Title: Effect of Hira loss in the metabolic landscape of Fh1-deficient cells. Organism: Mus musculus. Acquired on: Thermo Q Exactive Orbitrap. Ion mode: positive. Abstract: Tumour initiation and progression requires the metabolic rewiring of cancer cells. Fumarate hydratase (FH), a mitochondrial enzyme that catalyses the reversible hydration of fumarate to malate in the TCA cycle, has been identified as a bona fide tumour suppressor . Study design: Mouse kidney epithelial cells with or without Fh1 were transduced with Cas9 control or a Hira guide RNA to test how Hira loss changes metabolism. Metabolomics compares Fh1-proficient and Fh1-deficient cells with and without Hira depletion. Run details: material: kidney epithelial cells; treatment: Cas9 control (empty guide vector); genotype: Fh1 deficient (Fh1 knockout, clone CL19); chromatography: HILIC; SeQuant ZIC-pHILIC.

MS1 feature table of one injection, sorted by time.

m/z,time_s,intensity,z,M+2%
406.189,989,3.7e5,2,-
280.162,989,2.3e5,-,-
461.138,991,3.7e5,1,-
89.107,992,1.2e6,-,-
158.165,992,3.4e5,-,-
357.252,992,3.2e5,-,-
421.173,992,3.0e5,-,-
126.103,992,2.9e5,-,-
72.081,993,9.9e5,-,-
339.621,993,5.7e5,-,-
143.040,993,3.8e5,-,-
141.113,993,2.7e5,-,-
174.112,993,2.1e5,-,-
143.081,994,1.8e6,-,-
128.082,994,2.8e5,-,-
91.054,994,2.4e5,-,-
142.050,994,1.9e5,-,-
216.066,995,3.9e5,-,-
147.162,995,2.6e5,-,-
190.957,995,2.0e5,-,-
617.948,995,2.0e5,-,-
275.103,996,7.4e5,-,-
405.199,998,1.5e6,1,-
147.168,998,1.4e6,-,-
142.948,1000,7.8e5,-,-
243.120,1000,2.9e5,-,-
183.974,1000,2.0e5,-,-
582.273,1000,2.0e5,-,-
296.051,1001,8.1e5,-,-
362.023,1001,3.2e5,-,-
204.923,1001,3.0e5,-,-
140.971,1001,2.9e5,-,-
201.110,1001,2.0e5,-,-
128.947,1002,2.0e6,-,-
164.930,1002,1.1e6,-,-
215.125,1002,1.0e6,-,-
226.904,1002,7.5e5,-,-
186.912,1002,5.2e5,-,-
199.094,1002,3.2e5,-,-
173.078,1002,3.2e5,-,-
227.125,1002,2.4e5,-,-
84.911,1002,2.0e5,-,-
256.059,1003,1.5e6,1,-
229.141,1003,8.5e5,-,-
273.167,1003,5.5e5,-,-
128.937,1003,3.7e5,-,-
257.136,1003,3.1e5,-,-
310.207,1003,2.8e5,-,-
239.089,1003,1.9e5,-,-
252.025,1005,1.2e6,-,-
157.083,1005,1.0e6,-,-
266.897,1005,5.0e5,-,-
213.036,1005,3.7e5,-,-
253.962,1005,2.5e5,-,-
128.915,1005,2.3e5,-,-
166.975,1006,1.6e6,-,-
253.059,1006,1.4e6,-,-
782.774,1006,1.4e6,-,-
209.972,1006,1.3e6,-,-
844.775,1006,7.5e5,-,-
342.886,1006,7.2e5,-,-
348.990,1006,7.2e5,-,-
404.886,1006,6.3e5,-,-
128.963,1006,6.0e5,-,-
581.838,1006,5.6e5,-,-
553.813,1006,5.6e5,-,-
655.832,1006,5.3e5,1,-
208.001,1006,5.0e5,-,-
789.820,1006,4.5e5,-,-
559.856,1006,4.0e5,-,-
875.775,1006,3.9e5,-,-
812.302,1006,3.4e5,-,-
667.792,1006,3.3e5,-,-
128.992,1006,3.0e5,-,-
171.099,1006,2.7e5,-,-
811.802,1007,1.5e6,-,-
804.757,1007,1.2e6,-,-
320.904,1007,1.0e6,-,-
128.946,1007,8.3e5,-,-
749.801,1007,7.3e5,-,-
707.810,1007,6.9e5,-,-
747.829,1007,6.3e5,-,-
833.784,1007,5.4e5,-,-
128.970,1007,4.1e5,-,-
292.921,1007,3.8e5,-,-
603.819,1007,3.3e5,-,-
740.784,1007,3.3e5,-,-
823.293,1007,3.3e5,2,-
686.331,1007,3.1e5,2,-
519.838,1007,3.0e5,-,-
621.856,1007,2.8e5,-,-
488.842,1007,2.7e5,-,-
709.783,1007,2.6e5,-,-
210.943,1007,2.2e5,-,-
720.774,1008,1.7e6,-,-
853.792,1008,1.6e6,-,-
842.802,1008,1.5e6,1,-
758.820,1008,1.4e6,1,-
862.811,1008,1.4e6,1,-
643.838,1008,1.2e6,1,-
